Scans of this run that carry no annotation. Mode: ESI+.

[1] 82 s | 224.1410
79.0546	5.7
93.0705	25.9
97.9687	14.6
101.9503	13.1
121.0651	25.9
165.0555	100.0
166.0578	8.3

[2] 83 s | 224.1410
60.0801	5.8
79.0555	11.8
91.0550	5.0
93.0705	40.4
97.9703	9.2
119.0495	7.8
121.0656	23.6
136.0408	5.4
141.9606	4.5
165.0553	100.0
166.0573	17.3

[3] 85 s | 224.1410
58.0666	4.4
79.0530	4.9
91.0558	5.3
93.0710	35.4
97.9695	11.4
101.9511	11.9
113.9650	4.4
121.0652	31.6
141.9601	7.8
165.0549	100.0
166.0571	9.0

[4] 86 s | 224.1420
79.0554	8.5
93.0708	39.1
97.9695	15.6
101.9497	13.5
119.0496	4.6
121.0666	33.9
137.9684	4.1
141.9587	8.7
165.0560	100.0
166.0536	10.4

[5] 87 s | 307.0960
95.0475	6.5
139.0402	100.0
151.0404	12.0
152.9469	9.5
163.0361	8.6
168.9141	24.9
168.9227	10.4
169.0519	7.8
170.9140	10.1
181.0495	13.2
223.0608	9.9
230.8982	17.6
230.9143	57.8
249.8755	8.2

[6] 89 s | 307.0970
139.0399	100.0
140.0438	7.9
151.0397	5.0
163.0398	9.0
169.0488	4.0
181.0517	10.9
205.9882	6.2
233.9819	5.5
251.9950	21.2

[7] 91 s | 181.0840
97.9691	21.1
108.0559	12.4
110.0718	14.8
122.0599	5.3
135.0670	19.1
137.0832	44.4
138.0671	56.4
139.0706	4.9
141.9591	9.0
163.0385	13.2
163.0619	100.0
164.0633	11.1

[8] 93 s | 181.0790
97.9694	76.0
98.9676	9.7
100.9324	7.7
107.0495	11.7
135.0442	30.0
135.0675	5.5
137.0838	14.5
138.0670	15.8
141.9594	28.4
145.0284	6.6
153.0541	18.8
163.0393	100.0
163.0610	26.2
164.0422	14.4

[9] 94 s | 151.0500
72.9366	48.0
111.9685	8.3
113.9647	100.0
123.0446	50.9
133.0299	22.7
136.0403	23.8

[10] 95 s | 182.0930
97.9696	74.1
98.9617	5.6
100.9334	5.4
110.0605	35.5
113.9635	5.8
121.0648	8.8
136.0402	11.0
141.9590	25.9
153.0432	100.0
154.0503	92.2
155.0542	8.3
163.0400	8.4

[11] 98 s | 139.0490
65.0393	8.7
79.0201	9.9
80.9478	7.8
86.0048	13.4
93.0348	10.8
97.9702	10.2
98.9618	100.0
98.9850	21.2
100.9566	19.8
102.0139	93.1
111.0444	31.2
121.0281	9.4
121.0752	22.3
121.9717	14.8

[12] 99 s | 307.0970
139.0398	100.0
140.0437	8.0
151.0391	6.4
163.0394	10.5
169.0505	5.1
181.0498	9.6
204.9835	4.3
207.9464	14.7
248.9715	4.8

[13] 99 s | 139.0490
60.9856	7.4
76.9995	10.5
80.9452	10.1
86.0044	32.2
96.9619	8.8
97.9710	7.1
98.9617	91.2
98.9846	33.9
100.9573	22.9
102.0140	100.0
111.0462	14.6
115.0545	9.4
121.0285	9.5
121.9733	11.1

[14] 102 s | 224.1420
58.0644	4.7
79.0550	10.5
93.0701	35.4
97.9695	15.6
101.9506	13.7
113.9644	4.3
119.0497	6.8
121.0653	28.4
137.9644	6.2
138.9737	5.8
141.9596	7.0
165.0559	100.0
166.0572	10.2

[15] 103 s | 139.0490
65.0377	7.9
76.9992	11.6
80.9465	11.7
83.0492	8.2
93.0350	7.0
97.9703	13.2
98.9620	64.4
98.9854	19.0
100.9576	19.3
102.0126	100.0
110.0713	9.9
111.0443	52.3
121.0304	23.0
121.9722	9.9

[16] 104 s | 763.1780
139.0399	100.0
153.0191	56.7
163.0400	63.5
275.0542	33.8
277.0707	22.2
287.0552	18.9
425.0877	44.9
437.0879	47.5
449.0850	30.0
455.0958	21.0
467.0960	32.2
575.1172	26.5
576.1211	16.3
593.1293	22.0

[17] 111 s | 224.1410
79.0543	4.8
93.0709	32.1
97.9695	12.4
101.9513	6.5
121.0657	27.0
141.9596	8.2
164.0188	4.4
165.0545	100.0
166.0592	7.7

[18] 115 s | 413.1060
139.0396	100.0
206.9964	13.9
261.0405	50.3
262.0396	10.4
275.0541	9.8
287.0579	20.4
314.9922	11.5
329.0445	9.1
331.0172	14.2
331.9969	14.3
347.0084	11.6
371.0634	11.0
372.0037	8.7
373.0011	29.1

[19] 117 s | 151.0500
70.9422	5.2
72.9374	45.4
95.0496	4.6
111.9695	6.3
113.9643	100.0
123.0447	38.5
133.0291	20.4

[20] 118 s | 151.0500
72.9374	48.6
111.9704	6.3
113.9642	100.0
123.0446	18.1

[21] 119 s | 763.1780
139.0400	24.6
151.0397	21.4
155.0346	18.6
179.0347	13.9
263.0553	16.9
275.0555	14.5
277.0707	18.7
287.0550	55.9
305.0663	100.0
306.0705	16.1
317.0663	24.4
425.0866	30.3
443.0982	35.9
444.0991	11.4

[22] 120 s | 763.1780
127.0403	12.5
139.0399	25.7
151.0395	19.7
155.0347	19.6
179.0347	13.4
263.0560	19.2
275.0568	15.9
277.0702	20.1
287.0555	53.9
305.0660	100.0
306.0692	18.2
317.0656	27.7
425.0869	36.4
443.0971	42.6

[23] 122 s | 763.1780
139.0392	35.5
151.0388	23.2
155.0337	16.7
179.0346	18.7
263.0544	38.1
275.0551	24.5
277.0704	19.1
287.0548	63.0
305.0664	100.0
306.0692	17.7
317.0663	33.9
425.0874	84.4
426.0897	21.0
443.0959	55.8

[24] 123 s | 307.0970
139.0397	100.0
140.0434	8.3
151.0410	5.2
163.0396	10.4
169.0505	5.1
181.0492	10.2

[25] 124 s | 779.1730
139.0401	80.8
153.0193	100.0
287.0489	22.2
289.0681	16.3
291.0875	85.4
333.0578	32.7
423.0707	26.1
441.0765	34.6
459.0918	17.7
573.0972	45.5
591.1086	58.2
609.1330	21.0
761.1266	19.1
779.1625	16.9

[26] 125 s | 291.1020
123.0450	43.5
139.0400	100.0
139.0743	4.8
140.0431	8.2
147.0451	15.8
165.0553	20.8
207.0658	15.0

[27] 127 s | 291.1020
123.0450	44.4
139.0399	100.0
140.0434	8.2
147.0448	15.6
165.0554	22.2
207.0657	15.6

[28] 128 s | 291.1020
123.0444	42.8
124.0484	5.3
139.0397	100.0
140.0426	8.3
147.0450	15.2
165.0551	17.1
207.0653	12.9

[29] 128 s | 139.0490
83.0485	22.6
93.0347	37.7
97.9683	22.0
98.9616	100.0
98.9849	24.0
100.9570	38.2
102.0144	96.3
109.0292	46.4
110.0299	13.5
110.0754	23.0
111.0444	72.9
121.0287	24.8
121.9742	13.3
123.0446	35.6

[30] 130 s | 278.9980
84.9601	9.7
138.0692	13.8
162.9741	26.2
164.0111	17.0
165.0277	21.1
189.0472	16.5
195.0842	21.4
201.0489	21.6
201.0986	40.6
237.0564	100.0
238.0585	14.8
241.9712	14.7
249.0064	17.8
255.0606	14.1

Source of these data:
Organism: Camellia sinensis
Sample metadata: material: green tea
Title: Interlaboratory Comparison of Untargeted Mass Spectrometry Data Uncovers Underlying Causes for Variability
